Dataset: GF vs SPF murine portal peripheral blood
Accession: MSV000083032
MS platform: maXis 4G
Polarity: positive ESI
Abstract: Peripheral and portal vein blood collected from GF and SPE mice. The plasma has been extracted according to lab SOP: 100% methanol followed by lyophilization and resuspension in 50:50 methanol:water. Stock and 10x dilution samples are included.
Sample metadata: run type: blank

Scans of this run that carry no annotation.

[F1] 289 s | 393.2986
# M/Z Height
137.102 0.12
179.072 0.18
191.019 0.11
202.880 0.10
241.047 0.10
267.971 0.10
289.868 0.10
300.980 0.10
359.395 0.10
393.294 1.00

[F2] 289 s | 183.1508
# M/Z Height
97.967 0.27
112.030 0.18
113.964 0.43
124.051 0.29
141.960 1.00
156.139 0.51
159.970 0.70
161.102 0.48
177.982 0.32
183.151 0.20

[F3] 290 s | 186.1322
# M/Z Height
79.026 0.12
88.967 0.09
142.049 0.10
145.106 0.50
145.932 0.09
163.117 1.00
163.941 0.15
164.121 0.09
181.126 0.41
186.132 0.22

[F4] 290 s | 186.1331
# M/Z Height
119.974 0.09
127.094 0.28
145.105 0.36
162.100 0.10
162.999 0.14
163.116 1.00
163.942 0.20
164.118 0.10
181.130 0.16
186.134 0.18

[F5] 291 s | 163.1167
# M/Z Height
86.002 0.58
100.016 0.59
100.993 0.42
101.100 0.59
119.001 0.49
128.055 0.59
128.110 0.55
140.057 1.00
149.064 0.55
151.009 0.67

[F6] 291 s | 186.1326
# M/Z Height
127.094 0.10
128.953 0.09
145.105 0.20
145.932 0.15
161.097 0.16
163.117 1.00
163.942 0.21
181.130 0.30
181.951 0.15
186.131 0.19

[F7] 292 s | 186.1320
# M/Z Height
119.088 0.08
127.095 0.46
141.974 0.09
145.106 0.42
163.116 1.00
164.118 0.15
165.071 0.09
169.094 0.11
181.125 0.30
186.129 0.09

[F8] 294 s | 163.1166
# M/Z Height
77.000 0.48
98.013 0.98
105.034 0.51
126.046 0.47
128.052 1.00
128.988 0.46
140.059 0.59
149.063 0.53
160.059 0.46
160.069 0.49

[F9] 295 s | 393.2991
# M/Z Height
101.061 0.15
128.995 0.12
149.023 0.15
182.991 0.15
226.873 0.12
262.067 0.13
293.900 0.12
312.057 0.14
389.955 0.12
393.294 1.00

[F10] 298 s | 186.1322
# M/Z Height
75.026 0.09
93.041 0.08
123.121 0.07
127.094 0.08
145.104 0.28
162.010 0.06
163.117 1.00
163.942 0.12
164.116 0.06
181.129 0.17

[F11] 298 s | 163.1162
# M/Z Height
76.998 0.29
92.030 0.38
98.990 0.37
110.042 0.38
116.967 0.32
120.049 0.30
127.093 0.30
128.051 0.41
137.058 1.00
140.043 0.45

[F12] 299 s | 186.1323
# M/Z Height
99.067 0.08
117.935 0.10
127.095 0.39
143.918 0.09
145.105 0.19
161.933 0.12
163.117 1.00
181.127 0.15
181.951 0.10
186.132 0.12

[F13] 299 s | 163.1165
# M/Z Height
79.010 0.87
95.010 0.62
101.034 0.57
107.056 0.60
122.025 0.76
137.053 0.62
149.067 0.86
151.072 0.95
152.990 0.59
160.071 1.00

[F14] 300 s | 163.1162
# M/Z Height
99.068 0.38
101.100 0.44
102.094 0.55
104.009 0.56
128.134 0.52
137.057 0.55
151.068 0.52
159.067 0.42
160.049 0.52
160.075 1.00

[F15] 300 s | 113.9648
# M/Z Height
82.980 0.10
83.062 0.12
90.022 0.10
90.948 0.26
91.003 1.00
98.028 0.07
100.006 0.20
101.008 0.10
103.014 0.08
113.965 0.37

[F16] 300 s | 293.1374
# M/Z Height
153.027 0.19
153.087 0.13
193.019 0.17
196.955 0.28
198.020 0.18
216.052 0.17
249.005 0.16
250.975 0.13
287.980 0.13
293.136 1.00

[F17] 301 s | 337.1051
# M/Z Height
150.061 0.10
181.046 0.10
220.995 0.09
223.101 0.09
243.276 0.10
277.143 0.17
284.936 0.10
311.998 0.10
314.896 0.09
337.106 1.00

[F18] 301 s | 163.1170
# M/Z Height
93.037 0.25
101.096 0.30
102.092 0.33
105.039 0.60
127.034 0.32
128.053 1.00
131.055 0.36
133.871 0.31
137.055 0.88
149.067 0.69

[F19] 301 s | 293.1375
# M/Z Height
126.969 0.11
153.932 0.11
163.084 0.13
169.019 0.13
173.160 0.10
194.942 0.11
202.115 0.10
205.086 0.13
286.917 0.13
293.137 1.00

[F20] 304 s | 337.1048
# M/Z Height
115.958 0.11
192.964 0.11
211.020 0.11
221.024 0.11
222.080 0.11
237.114 0.12
239.087 0.12
254.870 0.10
313.816 0.12
337.103 1.00

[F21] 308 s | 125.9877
# M/Z Height
84.960 1.00
85.067 0.06
88.021 0.07
93.021 0.06
95.025 0.05
100.994 0.06
102.974 0.16
103.959 0.06
116.973 0.11
120.027 0.06

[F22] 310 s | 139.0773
# M/Z Height
79.023 0.08
81.039 0.10
88.023 0.12
99.954 0.11
111.082 0.08
116.969 0.07
120.998 0.05
130.971 0.08
139.077 1.00

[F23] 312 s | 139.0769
# M/Z Height
82.073 0.15
98.013 0.12
98.080 0.25
113.964 0.13
116.952 0.07
126.040 0.15
136.043 0.20
139.079 1.00

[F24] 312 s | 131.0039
# M/Z Height
88.952 0.56
90.018 0.57
93.016 0.48
100.024 0.43
102.022 0.45
103.947 0.44
107.946 0.62
111.021 0.64
121.968 1.00
122.022 0.55

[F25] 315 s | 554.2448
# M/Z Height
224.944 0.10
363.950 0.10
371.099 0.09
487.369 0.09
495.318 0.09
518.221 0.27
519.228 0.21
536.244 0.46
537.229 0.15
554.247 1.00

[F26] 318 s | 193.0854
# M/Z Height
105.956 0.21
105.968 0.21
107.961 1.00
135.044 0.44
144.139 0.20
150.939 0.33
151.951 0.71
153.951 0.23
169.958 0.25
193.082 0.53

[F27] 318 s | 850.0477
# M/Z Height
248.918 0.07
255.983 0.07
359.946 0.10
471.959 0.08
544.423 0.07
675.979 0.19
808.006 1.00
809.007 0.20
810.012 0.10
850.039 0.08

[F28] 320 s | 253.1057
# M/Z Height
83.021 0.29
123.043 1.00
136.971 0.15
137.055 0.31
163.112 0.17
165.098 0.31
170.989 0.16
179.070 0.53
183.028 0.16
253.107 0.40

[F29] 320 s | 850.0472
# M/Z Height
184.793 0.06
254.953 0.06
299.930 0.07
319.941 0.06
467.009 0.05
655.984 0.05
807.998 1.00
809.002 0.30
848.536 0.05
850.050 0.27

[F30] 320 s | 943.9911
# M/Z Height
260.978 0.15
342.922 0.17
408.884 0.16
414.075 0.14
452.847 0.15
478.808 0.25
507.082 0.14
542.783 0.15
646.774 0.21
943.985 1.00

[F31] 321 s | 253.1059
# M/Z Height
100.990 0.06
109.102 0.06
123.043 1.00
137.058 0.24
163.074 0.10
165.090 0.11
175.007 0.06
179.070 0.35
184.989 0.06
253.107 0.39

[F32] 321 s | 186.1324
# M/Z Height
75.028 0.24
77.008 0.07
109.064 0.08
127.094 0.12
144.995 0.07
145.106 0.35
163.117 1.00
164.118 0.12
181.129 0.29
186.135 0.14

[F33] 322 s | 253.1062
# M/Z Height
94.040 0.12
121.067 0.22
123.045 1.00
123.978 0.07
131.003 0.12
137.060 0.61
163.076 0.08
179.072 0.19
217.961 0.07
253.106 0.50

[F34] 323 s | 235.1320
# M/Z Height
113.913 0.08
121.069 0.11
123.040 0.14
131.001 0.09
149.016 0.09
168.967 0.10
175.029 0.10
182.086 0.11
210.959 0.08
235.132 1.00

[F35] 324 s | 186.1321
# M/Z Height
75.027 0.12
77.006 0.07
121.066 0.05
127.094 0.15
145.106 0.23
146.103 0.06
163.117 1.00
181.127 0.23
182.128 0.06
186.133 0.13

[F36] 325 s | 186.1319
# M/Z Height
75.027 0.04
99.064 0.05
127.095 0.13
145.106 0.27
146.108 0.05
163.116 1.00
164.119 0.07
181.129 0.33
181.947 0.04
186.130 0.08

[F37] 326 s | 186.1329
# M/Z Height
75.028 0.09
79.022 0.07
93.037 0.08
127.095 0.16
145.106 0.27
146.106 0.05
163.116 1.00
164.118 0.05
181.126 0.30
186.132 0.13

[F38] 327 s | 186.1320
# M/Z Height
75.028 0.08
127.095 0.18
145.106 0.22
149.015 0.04
162.008 0.04
163.116 1.00
164.061 0.06
164.121 0.10
181.128 0.25
186.134 0.25

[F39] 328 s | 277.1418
# M/Z Height
113.035 0.09
135.008 0.11
150.115 0.13
163.987 0.09
166.980 0.10
169.030 0.09
175.917 0.09
184.990 0.14
221.120 0.16
277.144 1.00

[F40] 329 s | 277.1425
# M/Z Height
115.078 0.07
137.033 0.10
216.072 0.07
219.937 0.07
233.977 0.06
239.169 0.07
241.926 0.07
255.069 0.10
265.017 0.07
277.142 1.00

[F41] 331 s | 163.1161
# M/Z Height
79.022 0.31
85.104 0.28
110.040 0.35
119.048 0.47
122.053 0.35
137.056 0.75
140.063 0.55
149.068 1.00
152.067 0.21
163.115 0.26

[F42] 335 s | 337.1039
# M/Z Height
164.990 0.13
184.855 0.13
203.972 0.14
232.070 0.15
265.053 0.12
302.933 0.13
303.967 0.12
319.121 0.14
335.179 0.13
337.106 1.00

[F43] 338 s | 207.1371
# M/Z Height
84.961 0.12
125.988 0.14
129.090 0.08
131.002 0.11
147.082 0.07
149.013 0.11
184.996 0.11
203.004 0.08
203.027 0.09
207.138 1.00

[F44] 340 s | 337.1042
# M/Z Height
114.960 0.15
121.105 0.15
195.096 0.15
254.993 0.16
277.032 0.15
279.970 0.14
298.033 0.14
304.109 0.17
315.980 0.17
337.108 1.00

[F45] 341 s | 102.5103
# M/Z Height
79.020 0.36
84.963 0.04
88.024 1.00
88.079 0.05
97.031 0.64

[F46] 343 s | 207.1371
# M/Z Height
95.084 0.07
125.023 0.07
125.995 0.15
131.001 0.09
143.998 0.11
147.973 0.09
149.012 0.08
184.058 0.08
200.088 0.07
207.138 1.00

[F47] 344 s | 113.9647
# M/Z Height
81.996 0.17
90.949 0.22
91.003 0.72
92.000 0.43
92.995 0.13
97.012 0.13
98.980 0.11
100.010 0.51
108.962 0.20
113.965 1.00

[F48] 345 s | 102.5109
# M/Z Height
79.020 0.52
88.025 1.00
97.030 0.48

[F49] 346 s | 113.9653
# M/Z Height
82.001 0.14
82.995 0.12
90.950 0.16
90.997 0.12
92.001 0.25
97.992 0.07
99.006 0.08
100.007 0.50
108.017 0.09
113.966 1.00

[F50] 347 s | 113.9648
# M/Z Height
81.999 0.15
82.019 0.14
82.996 0.15
90.949 0.36
91.003 0.90
100.008 0.12
101.004 0.26
108.012 0.27
112.064 0.14
113.964 1.00

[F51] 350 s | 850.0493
# M/Z Height
244.929 0.06
245.940 0.05
340.927 0.05
431.950 0.05
450.939 0.05
523.952 0.09
675.989 0.07
808.001 1.00
809.011 0.16
850.041 0.12

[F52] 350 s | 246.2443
# M/Z Height
88.078 0.17
124.088 0.18
131.004 0.10
136.931 0.10
150.971 0.12
153.025 0.11
158.996 0.11
188.952 0.13
228.238 0.20
246.247 1.00

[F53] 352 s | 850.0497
# M/Z Height
245.941 0.08
246.922 0.08
296.722 0.07
319.935 0.11
431.952 0.09
543.965 0.09
675.973 0.14
808.005 1.00
808.980 0.08
850.049 0.12

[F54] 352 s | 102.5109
# M/Z Height
75.013 0.03
79.020 0.69
88.025 1.00
89.022 0.03
97.030 0.64

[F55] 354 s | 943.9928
# M/Z Height
357.329 0.20
397.012 0.19
427.915 0.18
451.780 0.18
484.405 0.27
701.585 0.23
753.885 0.23
776.896 0.28
922.012 0.21
943.984 1.00

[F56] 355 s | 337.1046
# M/Z Height
186.922 0.15
202.892 0.14
231.988 0.17
245.069 0.16
252.936 0.18
254.871 0.18
273.825 0.19
283.967 0.15
330.992 0.15
337.109 1.00

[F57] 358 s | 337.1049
# M/Z Height
123.085 0.20
125.023 0.16
177.018 0.17
177.050 0.15
180.007 0.21
230.104 0.19
262.994 0.20
277.212 0.20
335.185 0.24
337.105 1.00

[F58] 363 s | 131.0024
# M/Z Height
75.017 0.51
84.015 0.39
87.000 0.37
98.943 0.42
104.011 0.89
107.948 0.36
112.029 0.71
116.974 0.47
122.023 0.47
131.002 1.00

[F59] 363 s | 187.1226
# M/Z Height
93.039 0.14
133.028 0.13
145.104 0.41
146.068 0.13
153.034 0.17
159.034 0.13
163.116 0.38
163.972 0.13
181.952 0.19
187.122 1.00

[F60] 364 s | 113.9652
# M/Z Height
82.999 0.22
91.003 1.00
91.023 0.13
92.001 0.31
93.066 0.05
100.008 0.14
101.008 0.19
111.046 0.15
111.066 0.04
113.965 0.65

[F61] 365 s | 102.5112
# M/Z Height
79.019 0.45
79.042 0.06
88.025 1.00
91.001 0.05
97.030 0.65

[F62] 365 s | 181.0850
# M/Z Height
116.989 0.17
140.056 0.17
141.922 0.17
141.959 0.73
155.988 0.23
157.075 0.20
159.968 0.27
167.029 0.18
177.963 0.17
181.084 1.00

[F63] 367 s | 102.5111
# M/Z Height
79.020 0.42
88.025 1.00
89.023 0.02
91.004 0.06
92.007 0.03
93.059 0.02
97.030 0.73
100.034 0.03

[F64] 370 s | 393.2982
# M/Z Height
146.047 0.13
164.980 0.09
222.829 0.10
256.087 0.09
267.043 0.09
352.966 0.10
360.000 0.14
365.191 0.10
382.239 0.11
393.296 1.00

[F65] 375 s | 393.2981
# M/Z Height
149.021 0.38
164.120 0.17
209.076 0.17
285.157 0.20
306.988 0.19
310.904 0.17
353.125 0.24
357.135 0.17
362.941 0.18
393.298 1.00

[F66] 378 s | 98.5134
# M/Z Height
78.000 0.13
81.963 0.10
87.006 1.00
92.942 0.10
95.011 0.19
96.014 0.12
97.011 0.11

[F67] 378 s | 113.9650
# M/Z Height
81.997 0.20
90.950 0.75
91.004 0.47
99.870 0.17
100.009 0.25
100.031 0.17
100.946 0.17
108.959 0.19
112.019 0.17
113.966 1.00

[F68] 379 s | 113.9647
# M/Z Height
90.951 0.45
91.003 1.00
91.999 0.48
97.065 0.14
100.010 0.32
100.945 0.12
103.964 0.12
108.963 0.18
111.016 0.16
113.966 0.58

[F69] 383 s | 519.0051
# M/Z Height
133.097 0.16
177.039 0.19
279.958 0.17
366.895 0.17
389.907 0.20
456.988 0.23
498.175 0.18
498.494 0.51
507.494 1.00
507.994 0.28

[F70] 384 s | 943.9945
# M/Z Height
136.927 0.18
256.106 0.16
290.867 0.18
290.910 0.16
299.134 0.19
357.978 0.21
685.874 0.24
785.012 0.16
922.004 0.16
943.983 1.00

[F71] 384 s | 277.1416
# M/Z Height
111.045 0.07
173.061 0.05
183.189 0.07
195.090 0.07
196.964 0.06
220.052 0.05
232.954 0.05
240.157 0.08
260.069 0.05
277.140 1.00

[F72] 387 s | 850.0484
# M/Z Height
129.109 0.07
175.994 0.08
297.844 0.06
394.939 0.07
543.955 0.07
599.741 0.07
675.978 0.09
808.001 1.00
808.997 0.21
850.043 0.21

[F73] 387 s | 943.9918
# M/Z Height
192.974 0.22
210.961 0.20
302.918 0.20
393.286 0.19
446.898 0.19
551.131 0.31
557.760 0.29
641.180 0.22
669.120 0.18
943.992 1.00

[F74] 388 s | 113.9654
# M/Z Height
81.998 0.23
83.001 0.12
90.010 0.10
90.946 0.09
91.003 1.00
91.107 0.11
92.001 0.08
100.008 0.18
101.003 0.11
113.967 0.62

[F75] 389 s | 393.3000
# M/Z Height
115.038 0.09
121.031 0.09
230.135 0.13
237.933 0.10
238.873 0.11
304.978 0.10
306.981 0.14
347.210 0.10
363.993 0.10
393.299 1.00

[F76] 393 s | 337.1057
# M/Z Height
130.886 0.12
149.917 0.14
177.939 0.12
195.119 0.12
208.005 0.14
217.018 0.12
303.190 0.13
313.925 0.13
316.031 0.12
337.110 1.00

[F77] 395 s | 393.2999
# M/Z Height
83.091 0.18
219.095 0.26
273.104 0.24
274.055 0.18
301.980 0.21
307.088 0.24
319.095 0.19
345.889 0.18
391.210 0.19
393.299 1.00

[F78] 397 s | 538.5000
# M/Z Height
197.126 0.17
250.911 0.19
278.931 0.23
383.823 0.16
407.062 0.18
425.907 0.17
433.937 0.22
459.145 0.17
498.495 0.81
507.494 1.00

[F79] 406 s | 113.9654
# M/Z Height
82.994 0.04
86.993 0.11
90.948 0.20
91.004 1.00
100.009 0.26
103.033 0.10
108.960 0.12
113.965 0.97

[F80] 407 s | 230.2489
# M/Z Height
83.087 0.23
104.106 0.23
107.090 0.22
127.012 0.19
146.948 0.22
151.112 0.24
172.955 0.20
195.962 0.21
199.090 0.17
230.248 1.00

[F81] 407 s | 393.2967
# M/Z Height
149.023 0.11
209.041 0.15
254.885 0.16
281.893 0.14
326.942 0.19
334.111 0.13
340.022 0.11
349.008 0.11
360.003 0.16
393.296 1.00

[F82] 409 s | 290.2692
# M/Z Height
115.959 0.13
121.017 0.12
166.023 0.14
197.050 0.13
205.992 0.16
234.869 0.12
243.012 0.12
255.091 0.13
273.003 0.14
290.269 1.00

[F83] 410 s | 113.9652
# M/Z Height
81.998 0.11
82.981 0.12
89.966 0.08
90.949 0.16
91.004 0.75
100.008 1.00
100.947 0.24
101.004 0.15
108.026 0.17
113.964 0.71

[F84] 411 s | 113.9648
# M/Z Height
81.993 0.03
83.057 0.09
90.949 0.18
91.002 0.45
92.002 0.26
100.944 0.19
101.007 0.12
113.966 1.00

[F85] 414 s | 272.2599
# M/Z Height
106.085 0.19
125.096 0.19
140.007 0.25
150.898 0.19
158.956 0.20
177.095 0.20
221.154 0.20
254.245 1.00
255.258 0.42
272.258 0.62

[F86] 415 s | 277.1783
# M/Z Height
141.128 0.07
163.053 0.07
195.113 0.07
212.860 0.07
220.970 0.10
239.080 0.09
249.092 0.07
256.174 0.08
275.272 0.11
277.177 1.00

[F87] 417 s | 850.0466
# M/Z Height
198.886 0.07
245.939 0.09
341.307 0.07
370.807 0.07
543.959 0.07
675.984 0.31
789.991 0.07
808.003 1.00
809.011 0.07
850.058 0.11

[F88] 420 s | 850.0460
# M/Z Height
220.928 0.10
227.924 0.12
235.976 0.11
248.914 0.19
451.955 0.13
675.969 0.09
680.072 0.09
807.999 1.00
809.014 0.27
850.041 0.27

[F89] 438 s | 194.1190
# M/Z Height
107.961 0.13
108.963 0.16
109.965 0.10
135.045 0.18
152.953 0.08
157.012 0.09
169.949 0.08
176.037 0.15
183.091 0.10
194.117 1.00

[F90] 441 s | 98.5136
# M/Z Height
86.008 0.05
87.007 0.80
88.023 0.12
96.012 1.00

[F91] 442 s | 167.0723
# M/Z Height
84.962 1.00
109.103 0.11
121.106 0.16
125.989 0.33
142.039 0.12
143.999 0.26
149.061 0.16
151.075 0.16
162.007 0.17
167.071 0.25

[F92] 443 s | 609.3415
# M/Z Height
184.076 0.16
297.039 0.20
303.196 0.16
312.969 0.15
334.849 0.21
477.881 0.21
497.059 0.19
582.059 0.15
607.297 0.15
609.338 1.00

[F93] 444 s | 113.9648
# M/Z Height
81.997 0.75
82.996 0.35
87.993 0.37
90.937 0.25
91.004 0.92
98.058 0.35
100.007 0.96
100.032 0.47
101.856 0.22
113.966 1.00

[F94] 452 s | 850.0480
# M/Z Height
227.927 0.09
230.928 0.07
350.075 0.08
359.956 0.10
505.366 0.07
543.951 0.07
581.356 0.09
808.003 1.00
808.998 0.44
850.060 0.20

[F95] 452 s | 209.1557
# M/Z Height
84.960 0.18
123.120 0.24
131.004 0.30
143.999 0.23
151.039 0.15
162.006 0.12
167.030 0.28
167.100 0.12
184.996 0.14
209.153 1.00

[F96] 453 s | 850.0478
# M/Z Height
143.032 0.05
226.913 0.06
245.941 0.06
277.955 0.05
297.930 0.06
347.983 0.05
675.988 0.13
808.002 1.00
808.996 0.15
850.037 0.17

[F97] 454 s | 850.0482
# M/Z Height
245.940 0.09
268.827 0.06
319.935 0.07
429.055 0.06
490.725 0.06
635.972 0.07
676.026 0.08
807.997 1.00
808.990 0.14
850.060 0.10

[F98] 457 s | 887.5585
# M/Z Height
252.969 0.25
296.897 0.21
341.308 0.66
486.973 0.23
568.208 0.22
627.531 1.00
628.543 0.62
629.550 0.35
661.449 0.24
844.003 0.28

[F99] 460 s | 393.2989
# M/Z Height
83.032 0.12
138.031 0.15
212.952 0.12
243.955 0.17
245.151 0.16
258.171 0.12
260.008 0.13
352.277 0.13
355.948 0.13
393.295 1.00

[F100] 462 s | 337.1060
# M/Z Height
124.086 0.05
136.076 0.04
195.130 0.04
251.037 0.05
253.073 0.05
281.978 0.04
284.063 0.05
295.900 0.05
297.003 0.04
337.105 1.00

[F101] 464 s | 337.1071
# M/Z Height
99.990 0.12
111.082 0.12
111.117 0.13
121.102 0.12
182.019 0.12
205.051 0.14
274.957 0.13
288.943 0.12
318.078 0.15
337.107 1.00

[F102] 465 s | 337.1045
# M/Z Height
160.968 0.52
206.922 0.64
227.058 0.48
228.927 0.45
230.103 0.52
258.881 0.55
294.847 0.45
319.892 0.43
321.313 0.78
335.231 1.00

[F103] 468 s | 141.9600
# M/Z Height
84.960 0.66
88.934 0.75
97.969 0.92
100.991 0.78
101.072 0.56
109.023 0.63
113.967 1.00
121.967 0.58
128.064 0.68
139.041 0.58

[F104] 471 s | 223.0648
# M/Z Height
113.968 0.34
120.915 0.51
124.006 0.38
140.046 0.31
142.975 0.36
178.023 0.32
188.966 0.39
201.047 0.38
207.033 0.71
223.066 1.00

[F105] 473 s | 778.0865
# M/Z Height
184.076 0.83
234.007 0.20
321.235 0.24
441.238 0.19
563.011 0.22
618.492 0.20
676.597 0.20
693.991 1.00
695.015 0.23
703.042 0.19

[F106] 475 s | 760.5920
# M/Z Height
137.069 0.11
184.077 1.00
309.232 0.11
352.977 0.12
577.527 0.11
630.640 0.12
721.132 0.15
752.919 0.11
758.571 0.35
760.587 0.33

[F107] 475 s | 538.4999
# M/Z Height
238.963 0.18
249.035 0.19
259.025 0.20
428.966 0.24
447.164 0.21
451.484 0.20
498.495 1.00
507.500 0.22
508.008 0.40
508.484 0.25

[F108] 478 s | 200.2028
# M/Z Height
80.002 0.16
87.049 0.17
128.947 0.21
158.963 0.27
159.949 0.15
160.933 0.18
168.098 0.22
180.076 0.18
188.106 0.19
200.203 1.00

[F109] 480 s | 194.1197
# M/Z Height
95.048 0.16
98.989 0.20
107.961 0.18
135.051 0.37
153.954 0.15
167.031 0.24
169.963 0.53
170.970 0.16
171.957 0.13
194.120 1.00

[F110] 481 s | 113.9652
# M/Z Height
87.995 0.17
90.950 0.16
91.002 0.48
92.003 0.22
100.007 0.11
100.945 0.17
101.007 0.18
110.976 0.11
111.032 0.16
113.966 1.00

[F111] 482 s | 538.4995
# M/Z Height
179.111 0.16
352.967 0.29
365.985 0.16
442.488 0.16
472.147 0.17
480.491 0.18
498.500 1.00
500.033 0.18
507.498 0.63
519.003 0.25

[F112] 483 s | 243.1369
# M/Z Height
77.009 0.18
101.957 0.16
115.958 0.16
143.997 0.22
157.022 0.18
163.012 0.20
171.027 0.17
173.013 0.16
215.027 0.14
243.135 1.00

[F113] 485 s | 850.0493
# M/Z Height
216.939 0.07
324.930 0.10
359.943 0.08
462.494 0.07
546.003 0.06
675.974 0.06
788.035 0.07
808.004 1.00
808.994 0.11
850.043 0.19

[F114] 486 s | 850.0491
# M/Z Height
227.931 0.09
299.926 0.16
319.930 0.09
523.956 0.09
653.837 0.08
675.983 0.18
783.972 0.09
808.000 1.00
809.003 0.14
850.043 0.29

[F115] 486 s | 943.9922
# M/Z Height
307.031 0.21
409.967 0.20
430.890 0.23
462.921 0.24
623.029 0.19
628.566 0.23
785.890 0.25
845.500 0.20
859.052 0.19
943.990 1.00

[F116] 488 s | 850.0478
# M/Z Height
236.962 0.07
266.909 0.05
388.059 0.05
469.964 0.07
542.130 0.05
602.618 0.06
808.006 1.00
808.988 0.16
810.028 0.07
850.036 0.12

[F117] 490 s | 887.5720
# M/Z Height
139.008 0.14
287.233 0.15
341.305 0.67
342.314 0.14
404.012 0.20
627.535 1.00
628.536 0.68
629.538 0.18
644.013 0.17
844.020 0.15

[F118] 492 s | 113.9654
# M/Z Height
81.997 0.12
91.003 1.00
92.000 0.42
100.006 0.27
100.946 0.24
101.005 0.20
103.011 0.16
103.026 0.17
109.011 0.14
113.965 0.82
